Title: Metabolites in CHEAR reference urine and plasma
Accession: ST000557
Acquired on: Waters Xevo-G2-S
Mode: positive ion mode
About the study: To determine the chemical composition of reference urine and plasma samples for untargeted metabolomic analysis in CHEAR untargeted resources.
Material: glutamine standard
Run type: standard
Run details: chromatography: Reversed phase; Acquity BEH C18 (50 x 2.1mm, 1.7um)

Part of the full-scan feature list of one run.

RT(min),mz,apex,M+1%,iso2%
3.05,350.948,4.5e2,-,-
3.05,390.075,4.0e2,-,-
3.05,556.143,3.9e2,-,-
3.05,251.986,2.9e2,-,-
3.05,388.035,2.8e2,-,-
3.05,114.975,2.8e2,-,-
3.05,115.052,2.3e2,-,-
3.06,271.042,1.5e3,-,-
3.06,269.990,3.5e2,-,-
3.06,286.884,3.4e2,-,-
3.06,173.114,3.3e2,-,-
3.06,578.202,2.9e2,-,-
3.08,139.992,9.8e2,-,-
3.08,184.041,5.1e2,-,-
3.08,90.529,4.1e2,-,-
3.08,177.965,3.8e2,-,-
3.08,135.997,3.1e2,-,-
3.08,261.133,3.0e2,-,-
3.08,254.989,2.4e2,-,-
3.08,155.075,2.2e2,-,-
3.08,125.961,2.2e2,-,-
3.10,1113.575,8.3e2,-,-
3.10,111.025,4.7e2,-,-
3.10,569.081,4.6e2,-,-
3.10,159.959,4.2e2,-,-
3.10,138.997,4.1e2,-,-
3.10,297.616,3.5e2,-,-
3.10,186.979,3.4e2,-,-
3.10,582.095,3.4e2,-,-
3.10,1114.563,2.7e2,-,-
3.10,205.516,1.8e2,-,-
3.12,178.123,1.2e3,-,-
3.12,236.075,8.2e2,-,-
3.12,174.957,6.3e2,-,-
3.12,104.109,4.1e2,-,-
3.12,156.077,3.9e2,-,-
3.12,187.958,3.6e2,-,-
3.12,597.073,3.5e2,-,-
3.12,392.043,3.2e2,-,-
3.14,372.066,9.2e2,-,-
3.14,184.986,6.8e2,-,-
3.14,172.953,5.8e2,-,-
3.14,186.972,4.3e2,-,-
3.14,236.926,4.0e2,-,-
3.14,158.094,3.0e2,-,-
3.14,195.031,2.8e2,-,-
3.14,255.952,2.5e2,-,-
3.15,255.008,7.8e2,-,-
3.15,206.125,6.6e2,-,-
3.15,579.286,4.7e2,-,-
3.15,278.891,3.7e2,-,-
3.15,194.128,3.6e2,-,-
3.15,195.551,3.4e2,-,-
3.15,173.123,1.9e2,-,-
3.17,275.052,8.4e2,-,-
3.17,501.124,7.7e2,-,-
3.17,288.923,5.5e2,-,-
3.17,96.962,5.4e2,-,-
3.17,236.929,5.0e2,-,-
3.17,286.878,4.7e2,-,-
3.17,341.959,3.0e2,-,-
3.17,391.044,2.5e2,-,-
3.17,171.145,2.4e2,-,-
3.19,558.247,1.1e3,-,-
3.19,501.106,9.4e2,-,-
3.19,195.518,5.0e2,-,-
3.19,351.984,4.6e2,-,-
3.19,156.081,3.6e2,-,-
3.19,239.055,3.5e2,-,-
3.19,269.976,3.5e2,-,-
3.19,525.129,2.4e2,-,-
3.19,171.109,2.1e2,-,-
3.20,1133.564,8.9e2,-,-
3.20,558.310,7.7e2,-,-
3.20,1133.506,6.8e2,69,-
3.20,311.999,5.8e2,-,-
3.20,594.225,5.3e2,-,-
3.20,1111.440,4.8e2,-,-
3.20,303.888,4.8e2,-,-
3.20,257.005,4.6e2,-,-
3.20,239.042,4.2e2,-,-
3.20,556.097,4.1e2,-,-
3.20,580.261,3.1e2,-,-
3.20,183.990,3.0e2,-,-
3.20,144.980,2.5e2,-,-
3.20,112.021,2.4e2,-,-
3.20,1133.453,2.2e2,-,-
3.22,114.971,4.1e2,-,-
3.22,174.950,3.7e2,-,-
3.22,128.060,3.5e2,-,-
3.22,585.058,3.3e2,-,-
3.22,137.954,3.2e2,-,-
3.22,186.530,3.0e2,-,-
3.22,140.998,2.5e2,-,-
3.24,236.941,1.0e3,-,-
3.24,154.069,7.4e2,-,-
3.24,178.129,5.9e2,-,-
3.24,194.109,5.7e2,-,-
3.24,141.987,4.8e2,-,-
3.24,253.041,4.5e2,-,-
3.24,146.062,4.2e2,-,-
3.24,376.929,2.6e2,-,-
3.24,236.086,2.6e2,-,-
3.26,275.046,5.2e2,-,-
3.26,137.969,3.8e2,-,-
3.26,585.047,3.6e2,-,-
3.26,104.106,3.3e2,-,-
3.26,556.054,3.2e2,-,-
3.26,251.981,2.8e2,-,-
3.26,172.075,2.7e2,-,-
3.28,259.023,7.1e2,-,-
3.28,275.065,5.2e2,-,-
3.28,297.610,4.5e2,-,-
3.28,110.022,3.8e2,-,-
3.29,259.056,9.0e2,-,-
3.29,194.123,8.5e2,-,-
3.29,502.125,4.1e2,-,-
3.29,125.969,3.3e2,-,-
3.29,501.081,3.2e2,-,-
3.29,274.005,3.1e2,-,-
3.29,460.995,2.1e2,-,-
3.31,279.077,6.9e2,-,-
3.31,490.056,5.3e2,-,-
3.31,178.118,5.2e2,-,-
3.31,582.110,4.2e2,-,-
3.31,278.520,3.9e2,-,-
3.31,297.624,3.8e2,-,-
3.31,146.057,3.1e2,-,-
3.31,297.018,1.8e2,-,-
3.33,218.027,1.2e3,-,-
3.33,1113.597,4.1e2,-,-
3.33,556.120,3.8e2,-,-
3.33,221.048,3.7e2,-,-
3.33,376.939,2.0e2,-,-
3.34,194.527,3.8e2,-,-
3.34,254.995,3.6e2,-,-
3.34,597.083,3.4e2,-,-
3.34,251.074,2.7e2,-,-
3.34,279.031,2.7e2,-,-
3.36,556.205,1.1e3,-,-
3.36,172.954,6.2e2,-,-
3.36,172.097,4.2e2,-,-
3.36,558.229,2.8e2,-,-
3.36,1114.538,2.2e2,-,-
3.38,556.191,1.1e3,-,-
3.38,184.984,6.5e2,-,-
3.38,437.227,6.4e2,-,-
3.38,195.523,4.9e2,-,-
3.38,144.004,4.6e2,-,-
3.38,195.036,4.3e2,-,-
3.38,144.991,3.9e2,-,-
3.38,156.081,3.5e2,-,-
3.38,301.523,3.3e2,-,-
3.40,112.076,9.5e2,-,-
3.40,259.029,8.9e2,-,-
3.40,569.091,5.3e2,-,-
3.40,269.989,3.9e2,-,-
3.40,273.022,3.9e2,-,-
3.40,239.040,3.6e2,-,-
3.40,1111.399,2.7e2,-,-
3.40,258.893,2.3e2,-,-
3.40,113.964,2.2e2,-,-
3.42,272.016,1.2e3,-,-
3.42,154.066,1.2e3,-,-
3.42,1133.508,7.7e2,99,-
3.42,490.067,6.5e2,-,-
3.42,1114.556,5.7e2,-,-
3.42,312.016,5.3e2,-,-
3.42,174.952,4.1e2,-,-
3.42,252.008,3.9e2,-,-
3.42,397.180,3.9e2,-,-
3.42,556.132,3.9e2,-,-
3.42,327.977,3.7e2,-,-
3.42,594.222,3.5e2,-,-
3.42,168.086,3.5e2,-,-
3.42,194.518,3.3e2,-,-
3.42,225.914,3.3e2,-,-
3.42,222.114,2.1e2,-,-
3.42,205.968,1.9e2,-,-
3.43,1133.541,8.0e2,-,-
3.43,501.094,6.3e2,-,-
3.43,569.061,5.2e2,-,-
3.43,253.043,4.3e2,-,-
3.43,547.087,3.8e2,-,-
3.43,158.008,3.8e2,-,-
3.43,597.054,3.3e2,-,-
3.43,184.530,2.7e2,-,-
3.43,520.338,2.3e2,-,-
3.43,399.020,2.1e2,-,-
3.45,578.279,1.5e3,-,-
3.45,273.043,1.3e3,-,-
3.45,1112.616,8.2e2,26,-
3.45,558.313,6.7e2,-,-
3.45,236.078,5.9e2,-,-
3.45,391.073,5.6e2,-,-
3.45,182.996,5.3e2,-,-
3.45,157.096,4.9e2,-,-
3.45,557.188,4.6e2,-,-
3.45,135.994,4.0e2,-,-
3.45,104.109,3.8e2,-,-
3.45,413.085,3.3e2,-,-
3.45,144.998,2.9e2,-,-
3.47,342.957,3.6e2,-,-
3.47,195.535,3.6e2,-,-
3.47,278.900,3.3e2,-,-
3.47,138.986,3.3e2,-,-
3.47,376.926,2.7e2,-,-
3.47,600.245,2.2e2,-,-
3.47,254.981,2.2e2,-,-
3.48,252.016,1.1e3,-,-
3.48,275.053,1.0e3,-,-
3.48,135.991,4.2e2,-,-
3.48,122.548,3.9e2,-,-
3.48,97.993,3.6e2,-,-
3.48,156.075,2.1e2,-,-
3.50,1113.497,7.6e2,-,-
3.50,186.539,7.3e2,-,-
3.50,251.060,6.5e2,-,-
3.50,559.293,6.4e2,-,-
3.50,557.204,6.3e2,-,-
3.50,159.971,5.5e2,-,-
3.50,194.128,4.3e2,-,-
3.50,372.050,4.0e2,-,-
3.50,386.963,3.4e2,-,-
3.50,585.060,3.3e2,-,-
3.50,274.013,3.3e2,-,-
3.52,172.958,7.5e2,-,-
3.52,184.030,6.3e2,-,-
3.52,297.617,5.8e2,-,-
3.52,111.025,5.4e2,-,-
3.52,340.969,4.3e2,-,-
3.52,266.944,3.4e2,-,-
3.52,182.512,2.9e2,-,-
3.52,171.106,2.8e2,-,-
3.52,145.064,2.8e2,-,-
3.52,557.166,2.8e2,-,-
3.52,580.269,2.4e2,-,-
3.54,151.122,1.5e3,-,-
3.54,194.116,1.5e3,-,-
3.54,184.988,8.8e2,-,-
3.54,236.938,8.1e2,-,-
3.54,175.030,7.8e2,-,-
3.54,141.983,7.5e2,-,-
3.54,168.103,5.3e2,-,-
3.54,275.040,5.0e2,-,-
3.54,186.943,4.9e2,-,-
3.54,177.971,4.1e2,-,-
3.54,110.022,3.6e2,-,-
3.54,172.093,2.3e2,-,-
3.56,391.081,5.6e2,-,-
3.56,178.113,3.5e2,-,-
3.56,582.076,2.1e2,-,-
3.56,115.051,2.0e2,-,-
3.57,125.978,1.1e3,-,-
3.57,141.962,1.1e3,-,-
3.57,372.058,6.2e2,-,-
3.57,296.868,3.4e2,-,-
3.59,582.106,4.6e2,-,-
3.59,158.939,4.4e2,-,-
3.59,205.967,3.9e2,-,-
3.59,183.019,3.0e2,-,-
3.59,341.965,3.0e2,-,-
3.59,238.028,2.4e2,-,-
3.61,159.962,6.7e2,-,-
3.61,237.010,4.1e2,-,-
3.61,556.041,3.5e2,-,-
3.61,294.859,2.8e2,-,-
3.63,154.066,1.0e3,-,-
3.63,139.981,7.1e2,-,-
3.63,1133.513,6.6e2,-,-
3.63,195.520,5.8e2,-,-
3.63,236.074,5.3e2,-,-
3.63,297.616,4.3e2,-,-
3.63,258.886,2.5e2,-,-
3.63,388.054,2.4e2,-,-
3.63,594.211,1.7e2,-,-
3.64,1112.491,8.9e2,-,-
3.64,312.007,8.4e2,-,-
3.64,111.021,8.1e2,-,-
3.64,303.882,7.0e2,-,-
3.64,293.855,4.9e2,-,-
3.64,597.061,4.6e2,-,-
3.64,399.020,3.4e2,-,-
3.64,286.880,3.3e2,-,-
3.64,288.918,3.3e2,-,-
3.64,604.079,3.3e2,-,-
3.64,113.965,3.2e2,-,-
3.66,178.125,7.8e2,-,-
3.66,184.991,5.6e2,-,-
3.66,280.099,5.3e2,-,-
3.66,148.978,4.9e2,-,-
3.66,125.966,3.5e2,-,-
3.66,170.086,2.7e2,-,-
3.66,388.039,2.6e2,-,-
3.66,183.007,1.9e2,-,-
3.68,194.120,1.3e3,-,-
3.68,502.113,6.5e2,-,-
3.68,138.991,6.0e2,-,-
3.68,135.992,5.3e2,-,-
3.68,158.002,3.9e2,-,-
3.68,194.528,3.2e2,-,-
3.68,1133.469,3.0e2,-,-
3.68,396.990,2.8e2,-,-
3.68,569.331,2.6e2,-,-
3.70,1133.536,9.8e2,-,-
3.70,186.543,6.8e2,-,-
3.70,559.273,6.1e2,-,-
3.70,390.035,5.4e2,-,-
3.70,1134.569,4.9e2,-,-
3.70,104.108,3.6e2,-,-
3.70,274.013,3.3e2,-,-
3.70,556.109,3.2e2,-,-
3.70,575.248,2.8e2,-,-
3.70,194.101,2.6e2,-,-
3.70,259.009,2.6e2,-,-
3.70,301.080,2.4e2,-,-
3.70,158.091,2.3e2,-,-
3.70,269.970,2.1e2,-,-
3.71,172.104,8.7e2,-,-
3.71,259.030,8.0e2,-,-
3.71,558.249,7.8e2,-,-
3.71,195.526,7.1e2,-,-
3.71,238.057,5.9e2,-,-
3.71,390.076,4.9e2,-,-
3.71,195.546,3.8e2,-,-
3.71,176.951,3.5e2,-,-
3.71,284.912,2.2e2,-,-
3.73,1134.517,7.5e2,-,-
3.73,175.028,6.5e2,-,-
3.73,173.117,4.7e2,-,-
3.73,125.970,4.5e2,-,-
3.73,156.082,3.4e2,-,-
3.73,597.048,3.3e2,-,-
3.73,176.931,3.2e2,-,-
3.75,501.104,9.9e2,-,-
3.75,301.528,5.5e2,-,-
3.75,186.021,5.1e2,-,-
3.75,579.282,4.1e2,-,-
3.75,236.949,4.0e2,-,-
3.75,327.977,3.7e2,-,-
3.75,239.050,3.3e2,-,-
3.77,579.259,1.5e3,-,-
3.77,255.011,1.1e3,-,-
3.77,252.018,1.1e3,25,-
3.77,275.048,9.6e2,-,-
3.77,1112.473,8.9e2,-,-
3.77,557.204,7.1e2,-,-
3.77,186.540,6.0e2,-,-
3.77,112.019,5.5e2,-,-
3.77,279.119,5.0e2,-,-
3.77,182.514,4.2e2,-,-
3.77,351.994,4.0e2,-,-
3.77,114.972,3.7e2,-,-
3.77,99.513,3.6e2,-,-
3.77,174.947,3.6e2,-,-
3.77,388.048,2.7e2,-,-
3.77,342.958,2.6e2,-,-
3.77,286.891,2.5e2,-,-
3.77,191.514,2.5e2,-,-
3.78,194.114,1.1e3,-,-
3.78,271.047,1.1e3,-,-
3.78,154.073,4.9e2,-,-
3.78,390.040,4.5e2,-,-
3.78,195.994,2.5e2,-,-
3.78,1133.580,2.3e2,-,-
3.78,81.517,2.2e2,-,-
3.80,143.998,1.4e3,-,-
3.80,501.126,1.1e3,-,-
3.80,184.037,1.0e3,-,-
3.80,130.967,7.5e2,-,-
3.80,275.060,7.4e2,-,-
3.80,229.150,5.0e2,-,-
3.80,585.052,4.3e2,-,-
3.80,158.936,4.1e2,-,-
3.80,194.520,4.0e2,-,-
3.80,1114.567,4.0e2,-,-
3.80,177.966,3.8e2,-,-
3.80,225.914,3.3e2,-,-
3.80,559.098,2.9e2,-,-
3.80,503.952,2.6e2,-,-
3.82,229.142,1.3e3,-,-
3.82,279.078,8.4e2,-,-
3.82,597.063,5.5e2,-,-
3.82,525.107,5.3e2,-,-
3.82,502.105,5.0e2,-,-
3.82,157.078,4.4e2,-,-
3.82,278.887,4.3e2,-,-
3.82,102.025,3.5e2,-,-
3.82,296.862,3.5e2,-,-
3.82,191.526,1.8e2,-,-
3.84,175.032,8.7e2,-,-
3.84,102.029,7.6e2,-,-
3.84,372.080,6.9e2,-,-
3.84,340.950,5.0e2,-,-
3.84,137.967,4.2e2,-,-
3.84,254.038,2.9e2,-,-
3.84,191.052,2.7e2,-,-
3.84,304.891,2.7e2,-,-
3.84,376.940,2.5e2,-,-
3.84,146.058,2.5e2,-,-
